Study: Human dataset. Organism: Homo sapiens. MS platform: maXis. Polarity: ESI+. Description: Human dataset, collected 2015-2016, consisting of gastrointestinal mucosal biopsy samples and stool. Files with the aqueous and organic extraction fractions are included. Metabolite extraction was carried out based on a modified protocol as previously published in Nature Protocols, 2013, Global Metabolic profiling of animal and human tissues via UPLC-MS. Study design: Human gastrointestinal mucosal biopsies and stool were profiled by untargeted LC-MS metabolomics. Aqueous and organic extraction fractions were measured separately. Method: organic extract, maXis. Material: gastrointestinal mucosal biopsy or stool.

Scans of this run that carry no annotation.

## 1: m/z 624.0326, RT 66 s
331.9520 20
393.9692 31
413.9745 22
455.9863 27
475.9921 31
477.9872 58
540.0048 132
558.0144 38
622.0287 1000
624.0304 28

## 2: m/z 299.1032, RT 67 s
96.0509 122
97.9919 113
114.0915 258
133.0626 183
136.0624 175
136.0866 113
139.0077 113
142.0690 323
151.0737 1000
152.0353 193
155.0025 114
160.0791 300
168.0088 116
170.0229 114
170.0467 318
173.0899 119
184.9907 116
185.1395 126
186.0121 122
188.0194 153
196.0032 124
202.9986 165
205.0185 117
231.0186 178
249.0254 140
271.1660 121
281.0892 183
299.1047 279

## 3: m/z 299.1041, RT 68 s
96.0780 122
114.1048 133
129.1013 118
133.0620 250
140.9959 137
142.0694 238
151.0740 1000
151.0998 139
152.0340 207
160.0790 263
162.0574 126
165.0214 135
167.0060 126
169.0161 118
170.0492 360
170.0850 128
184.0456 161
185.0169 255
187.0282 168
189.0382 131
191.9739 122
199.1118 130
211.0089 135
214.8725 126
226.0637 128
251.1566 128
295.9839 131
299.1070 217

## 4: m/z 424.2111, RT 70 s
152.0376 59
170.0459 59
188.0586 37
198.0428 1000
199.0468 62
206.0694 24
216.0535 792
217.0565 81
218.0550 22
234.0636 232
311.1266 253
312.1302 41

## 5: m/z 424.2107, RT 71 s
152.0377 47
153.0412 21
170.0475 51
198.0423 1000
199.0457 84
216.0530 762
217.0551 73
234.0637 146
235.0670 25
265.1246 24
283.1298 27
311.1267 208
312.1295 37
329.1378 46

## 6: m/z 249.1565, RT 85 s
99.0962 83
105.0950 117
110.0698 83
115.9572 154
122.9472 110
128.9680 85
130.0130 105
130.0944 82
132.9671 76
133.9776 112
136.0710 1000
136.1042 94
137.0552 82
137.0714 78
140.9950 99
147.9859 106
168.0534 121
174.0639 87
174.0901 89
177.9139 108
184.9879 128
185.0609 117
190.9451 82
203.9170 99
209.0182 89
209.9417 121
213.1335 101
217.0457 106

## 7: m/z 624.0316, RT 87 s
393.9688 24
455.9849 21
475.9911 24
477.9880 52
540.0040 110
558.0143 36
622.0286 1000
624.0319 25

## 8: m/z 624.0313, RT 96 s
331.9524 21
393.9694 31
413.9742 22
455.9854 27
475.9916 29
477.9870 50
540.0044 121
558.0133 46
622.0284 1000
624.0312 22

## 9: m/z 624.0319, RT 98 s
331.9528 21
393.9692 28
415.9702 21
455.9848 26
475.9915 30
477.9882 48
540.0041 110
558.0143 41
622.0285 1000
624.0305 21

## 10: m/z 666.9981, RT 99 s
114.0891 121
165.0008 110
171.0818 157
211.0318 134
289.9378 136
291.9348 114
292.9172 103
379.1213 134
408.2631 145
409.9356 119
477.9872 107
500.9467 107
512.9455 152
529.8936 139
539.9991 119
558.0417 177
572.8789 125
601.0350 154
602.0150 448
603.0037 159
604.0276 105
610.3544 105
622.0244 1000
623.0242 201
624.0333 295
626.7126 103
649.9797 114
658.5214 136

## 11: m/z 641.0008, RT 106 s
99.0843 111
149.0178 134
227.9834 111
262.2452 162
318.0021 119
318.9990 113
334.9642 121
335.0916 119
343.1888 115
352.9680 121
353.9546 107
359.1607 117
393.9634 231
435.9968 111
456.9557 115
474.1019 184
482.1995 115
493.2752 117
525.3598 119
536.9547 132
540.0023 186
542.0178 121
561.9933 130
582.0151 292
582.0964 121
602.0185 1000
603.0211 146
603.2302 132

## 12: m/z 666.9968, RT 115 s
187.9656 130
239.0700 102
250.1431 104
256.9034 98
262.9765 106
268.1366 106
333.9718 106
338.2063 102
374.0797 102
389.3219 110
393.9670 108
449.8492 124
455.9832 102
477.9313 106
517.9777 98
520.9339 98
539.9964 270
543.0103 116
553.2860 144
555.6732 100
558.0198 134
581.9928 146
585.3304 104
602.0207 242
622.0273 1000
623.0312 191
626.1678 104
653.9254 106

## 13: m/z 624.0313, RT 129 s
331.9518 21
393.9699 32
413.9752 23
455.9856 29
475.9917 34
477.9876 59
540.0043 132
558.0146 42
622.0284 1000
624.0306 21

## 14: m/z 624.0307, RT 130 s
393.9678 38
413.9749 21
455.9855 31
475.9917 35
477.9875 46
540.0044 120
558.0134 41
622.0289 1000
624.0325 21

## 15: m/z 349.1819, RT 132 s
95.0191 79
98.0600 68
124.9322 90
129.1003 100
131.0850 88
132.9579 65
138.9864 72
142.1065 65
152.0909 64
158.9898 73
167.9322 85
171.8236 71
178.0199 67
192.9500 64
195.0625 76
215.1463 85
222.7671 68
222.9956 73
224.0565 67
237.1046 65
241.1550 114
264.9626 85
267.0829 64
270.9202 68
306.8715 70
310.8750 72
346.1890 80
349.1815 1000

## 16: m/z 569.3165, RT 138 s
102.0546 167
112.0374 157
129.1008 265
130.0518 150
130.1023 194
141.0999 542
169.0961 1000
169.1328 202
170.0977 158
171.1114 133
195.0786 169
240.1317 600
241.0803 223
257.1926 197
258.1524 141
298.1443 213
313.1876 141
325.2224 158
342.1285 240
346.2482 217
354.2164 141
360.1364 177
369.1747 136
380.2355 147
395.1557 150
408.2231 160
413.1649 166
491.2904 138

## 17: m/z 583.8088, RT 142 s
113.0680 280
120.0789 225
129.1010 1000
141.0630 263
147.1117 453
159.0725 260
173.1272 196
198.0872 391
201.0602 179
216.0932 205
221.2241 155
230.1115 203
232.1141 168
235.0972 157
267.1188 238
285.0005 168
287.1299 223
317.1979 166
321.0044 188
322.9305 155
327.1830 161
351.1784 194
369.0792 159
373.1504 163
394.8321 157
442.2547 159
445.7437 177
504.3605 166

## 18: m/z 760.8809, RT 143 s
102.0537 151
130.0481 187
141.1019 175
169.0951 460
185.0892 99
213.0874 294
240.1336 423
241.0794 135
241.1376 162
259.0892 191
298.1439 107
311.1692 166
332.1400 158
342.1274 1000
343.1314 236
360.1373 206
408.2213 256
413.1636 714
414.1643 157
431.1731 269
444.2431 308
479.2597 128
541.2933 248
542.2886 104
546.2952 180
612.3336 333
613.3340 118
683.3738 166

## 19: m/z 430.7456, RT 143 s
126.0543 81
127.0854 145
129.1003 151
130.0854 148
136.0743 388
137.0766 86
147.1120 141
155.0814 639
156.0822 94
169.1324 1000
170.1336 114
192.1029 109
193.0968 166
197.1274 310
198.1302 84
221.0914 88
230.1471 201
237.1230 81
248.1600 282
249.1625 93
254.1474 82
283.1533 136
290.1479 82
318.1419 302
319.1461 85
375.2023 78
411.2228 146
419.1885 144

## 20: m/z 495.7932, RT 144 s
129.1019 362
147.1116 145
161.0896 284
167.0786 216
173.1247 163
185.0916 454
187.1427 151
189.0855 211
199.1783 1000
200.1819 161
209.0881 181
226.1158 308
227.1727 272
228.1315 149
244.1273 141
254.1134 307
261.1544 646
272.1225 263
286.1417 172
298.1725 265
300.2015 147
337.1518 144
355.1602 434
373.1708 404
374.2358 273
469.2487 156
475.2863 162
486.2534 177

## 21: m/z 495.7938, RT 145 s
129.0991 365
131.0827 119
147.1114 169
155.0815 132
168.0816 122
173.1268 143
175.1082 239
185.0914 318
187.1430 258
189.0853 292
199.1791 1000
208.1089 115
209.0882 199
224.1018 163
226.1181 392
227.1002 145
227.1716 172
235.0849 124
244.1255 177
254.1121 342
255.1230 137
261.1536 553
272.1205 143
286.1393 157
327.1577 117
355.1597 197
373.1696 333
374.2376 187

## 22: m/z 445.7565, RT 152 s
126.0520 117
129.1023 207
136.0739 254
141.1015 181
147.1121 150
154.0476 105
155.1170 110
169.0958 136
169.1320 107
181.1324 120
187.1420 106
189.0860 420
190.0899 114
199.1795 152
215.1364 190
217.0814 616
242.1112 127
243.1108 125
248.1589 441
249.1642 122
298.1382 110
316.1953 123
326.1826 109
330.1641 169
344.1901 1000
345.1931 246
441.2430 383
443.2452 108

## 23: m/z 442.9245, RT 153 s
129.1012 364
130.0854 174
141.1005 152
143.1138 109
147.1125 317
155.0811 126
168.1204 101
169.0945 111
169.1327 174
171.1107 132
189.0859 373
197.1274 102
199.1788 112
210.1255 118
215.1409 123
217.0800 753
218.0828 116
228.1326 133
242.1111 252
248.1596 378
257.1570 127
284.1615 103
316.1945 164
326.1810 222
330.1652 220
344.1911 1000
345.1954 194
441.2444 277

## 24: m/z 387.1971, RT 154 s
102.0565 101
114.0887 211
120.0798 177
123.0400 190
125.0188 187
137.0016 101
138.0635 133
139.0450 110
145.0211 103
165.0529 155
170.0045 119
171.0316 131
179.0646 102
179.1051 186
181.0857 154
182.0500 106
183.0624 1000
194.0824 124
204.0334 113
227.1347 106
237.1059 106
255.1179 549
256.1228 122
260.1538 103
283.1444 129
357.1504 129
359.1380 105
387.1978 211

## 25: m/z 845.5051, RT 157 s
173.0948 62
199.1199 65
230.1512 86
244.1344 74
256.1642 72
260.1925 72
331.2260 199
339.1684 74
340.1719 63
356.1567 63
399.2399 116
402.2715 167
408.2166 62
426.2332 65
469.2756 72
487.2765 67
515.2808 104
516.3724 62
558.3228 79
568.3038 107
586.3199 149
587.3095 74
602.3798 70
674.8369 67
681.3887 73
751.2382 62
827.5024 66
845.5032 1000

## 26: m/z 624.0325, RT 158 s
331.9529 21
393.9687 28
455.9856 23
475.9915 33
477.9879 45
540.0032 122
558.0139 36
622.0281 1000
624.0297 21

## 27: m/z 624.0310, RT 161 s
331.9524 21
393.9694 32
413.9747 22
415.9715 21
455.9858 27
475.9915 34
477.9877 51
540.0039 127
558.0143 39
622.0285 1000
624.0319 22

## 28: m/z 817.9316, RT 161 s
129.0998 189
181.0944 163
183.1467 289
199.1075 179
211.1422 391
213.0858 188
241.0805 406
252.1308 174
259.0875 298
282.1763 196
284.1231 205
312.1913 181
324.1167 179
324.1631 170
333.1368 179
342.1271 1000
343.1382 239
360.1384 286
365.2152 179
413.1640 850
431.1747 408
431.2465 170
432.1778 200
444.2415 385
462.2654 275
533.3220 189
602.8458 188
612.3344 609

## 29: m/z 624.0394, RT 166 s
331.9562 20
393.9731 27
413.9800 23
415.9753 22
455.9892 29
475.9971 35
477.9933 47
540.0104 111
558.0194 42
622.0347 1000
624.0375 26

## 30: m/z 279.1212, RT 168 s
92.0459 118
93.0307 127
95.0858 162
97.0713 127
97.9939 125
100.9539 122
111.9431 125
119.0794 149
121.9671 122
123.0827 127
132.8307 170
133.0622 218
137.8720 127
149.0237 349
164.1022 127
165.0865 135
167.0796 139
181.0445 137
191.1418 145
193.0704 135
202.0242 120
203.1134 137
203.1373 127
204.0919 122
209.1091 122
213.0788 135
259.0543 125
279.1210 1000

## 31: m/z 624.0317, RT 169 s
331.9532 20
393.9693 33
413.9745 24
415.9706 20
455.9855 27
475.9919 29
477.9872 45
540.0042 117
558.0142 42
622.0280 1000
624.0290 23

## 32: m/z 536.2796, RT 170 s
104.0507 264
120.0802 953
129.0999 552
130.0856 233
132.0775 170
133.0644 166
147.1092 242
171.1135 180
181.0979 214
197.1587 194
203.1004 175
206.0970 564
207.1119 226
209.1045 191
230.1474 200
233.1635 179
248.1579 340
251.1201 1000
253.1170 156
261.1569 228
279.1171 179
281.1097 156
293.1348 264
330.1762 180
392.1916 168
428.2477 196
446.2566 523
447.2577 172

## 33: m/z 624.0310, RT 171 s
393.9697 28
413.9743 21
455.9850 30
475.9918 32
477.9869 49
540.0037 107
558.0151 37
622.0284 1000
624.0332 22

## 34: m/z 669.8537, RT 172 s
120.0806 469
129.1010 1000
136.0744 374
155.0818 478
169.1307 261
181.0775 406
185.0890 245
192.0950 275
199.1043 358
213.0850 566
226.1177 517
227.1011 487
237.1150 256
242.1533 236
245.1280 270
259.0906 432
316.1109 310
323.1949 259
337.0922 305
337.1537 266
339.1962 423
340.1868 254
419.1978 337
450.2297 302
467.2953 282
533.2504 252
562.2543 425
622.0219 275

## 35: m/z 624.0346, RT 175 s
393.9701 31
413.9769 24
455.9876 26
475.9923 27
477.9899 49
540.0060 107
558.0159 38
622.0303 1000
624.0330 26

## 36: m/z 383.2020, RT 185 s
99.9847 133
105.9997 118
121.0623 124
123.0397 161
125.0233 158
133.0647 170
165.0869 168
181.0804 168
183.0624 660
183.9754 131
193.0844 384
195.0980 158
203.1769 134
208.1031 186
209.0766 172
251.1246 1000
253.1004 170
265.1404 197
266.1224 136
267.1156 245
294.1059 136
295.1554 158
295.1961 158
298.1045 131
323.1750 154
334.9934 133
341.2363 142
383.1983 380

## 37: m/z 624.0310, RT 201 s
331.9520 22
393.9690 28
413.9763 26
415.9698 23
455.9844 27
475.9912 33
477.9874 47
540.0038 111
558.0141 45
622.0283 1000
624.0309 24

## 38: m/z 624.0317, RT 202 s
393.9690 38
415.9698 25
455.9851 27
475.9922 29
477.9882 56
540.0038 123
558.0132 40
622.0281 1000
624.0307 22

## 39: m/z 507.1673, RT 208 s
105.0678 81
133.0628 962
134.0672 114
189.0206 913
207.0310 1000
208.0348 81
210.1441 52
225.0419 720
226.0479 53
243.0529 391
245.0536 60
270.0693 53
282.0680 202
283.0701 91
284.0831 74
296.0485 50
297.0482 79
298.0616 76
300.0800 114
310.0674 132
314.0546 134
328.0718 105
337.2017 69
339.0881 267
357.1005 266
358.1075 70
375.1072 281
376.1146 171

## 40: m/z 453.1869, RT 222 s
115.9781 61
141.0210 68
155.1385 63
159.0576 65
165.0344 62
165.0801 58
183.0411 62
187.0620 57
189.0382 58
195.0348 61
211.0550 59
212.0004 58
219.0506 64
225.0397 58
228.0495 66
229.0365 57
249.1141 58
281.1079 65
303.1502 66
315.8295 62
324.8983 60
337.1982 87
352.2254 72
362.1279 62
387.0505 83
398.2801 70
451.2644 63
453.1862 1000

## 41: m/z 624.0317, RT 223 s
393.9698 34
455.9861 22
475.9913 35
477.9880 49
540.0048 122
558.0145 46
622.0286 1000
624.0311 21

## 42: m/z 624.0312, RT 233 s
393.9692 31
415.9713 21
455.9859 31
475.9914 31
477.9882 48
540.0046 130
558.0135 39
622.0282 1000
624.0308 27

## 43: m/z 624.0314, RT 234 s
393.9689 40
413.9745 26
415.9705 22
455.9856 32
475.9912 34
477.9873 53
540.0045 129
558.0139 44
622.0284 1000
624.0305 27

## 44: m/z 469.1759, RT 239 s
105.0684 123
107.0816 155
111.0428 151
111.0763 122
113.9586 129
133.0617 936
134.0677 462
179.0555 140
181.0804 197
194.0876 136
213.0619 122
218.1669 125
222.9076 122
235.1257 166
236.8938 140
251.1146 164
258.1197 125
261.0211 123
275.0758 133
276.1277 134
279.1579 238
311.1082 322
319.1108 321
320.1167 182
337.1221 153
353.1348 280
367.1348 125
469.1736 1000

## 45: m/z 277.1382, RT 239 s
99.9818 67
109.0989 84
112.0779 55
114.9493 64
121.0994 77
124.9867 80
133.0665 78
137.0903 82
149.0213 62
152.1509 80
153.0250 56
163.0214 77
165.0914 59
170.9556 77
181.0601 78
201.0387 55
201.1148 53
204.0884 56
207.0725 78
213.9478 63
219.0250 69
224.0308 64
229.9877 68
235.0556 65
242.0396 57
253.1080 58
260.0490 57
277.1369 1000

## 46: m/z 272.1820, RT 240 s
95.0836 88
107.0820 102
109.0995 361
111.0777 172
119.0855 58
123.0793 52
123.1158 57
125.0930 103
135.0784 124
135.1156 94
136.0815 50
137.0939 199
139.0727 346
149.1308 271
150.1355 62
151.1446 351
153.0880 88
163.1433 52
167.1407 386
173.1292 53
177.1249 69
191.1394 106
193.1561 107
195.1352 1000
196.1392 197
199.0930 65
237.1440 55
255.1554 75

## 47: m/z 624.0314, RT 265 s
393.9697 36
413.9747 23
415.9710 22
455.9855 33
475.9919 40
477.9883 57
540.0042 131
558.0135 47
622.0284 1000
624.0324 25

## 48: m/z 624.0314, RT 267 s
393.9690 27
455.9865 29
475.9925 34
477.9877 44
540.0046 123
558.0148 41
622.0285 1000
624.0325 23

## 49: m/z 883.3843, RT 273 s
119.0878 64
203.1458 61
219.1734 150
285.2289 86
325.2854 59
342.0116 58
346.3225 63
347.0109 70
353.0688 67
394.1691 60
427.4245 61
451.1704 68
453.1856 1000
454.1888 324
455.1838 81
469.1550 92
515.2626 62
536.1906 67
545.5751 70
554.2078 73
559.7999 59
577.5205 91
583.9177 69
627.5695 63
701.8619 71
715.1315 60
761.3798 68
768.3450 67

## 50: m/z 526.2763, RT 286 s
107.0843 102
116.0464 191
122.9230 98
129.0536 648
133.0981 100
143.0710 195
148.1242 217
157.0185 105
185.1158 207
186.1242 300
195.1352 303
220.1688 250
221.1696 135
238.1782 138
239.1623 201
240.1734 304
241.1825 208
263.0895 100
265.0082 98
268.1678 183
269.1708 1000
294.2019 182
295.0101 116
312.2059 103
336.1540 167
366.8261 109
374.1695 141
392.1784 402

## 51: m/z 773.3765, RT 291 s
175.0149 81
231.0769 48
275.0669 56
331.1304 1000
332.1332 147
333.1341 29
387.1927 667
388.1954 170
389.1983 20
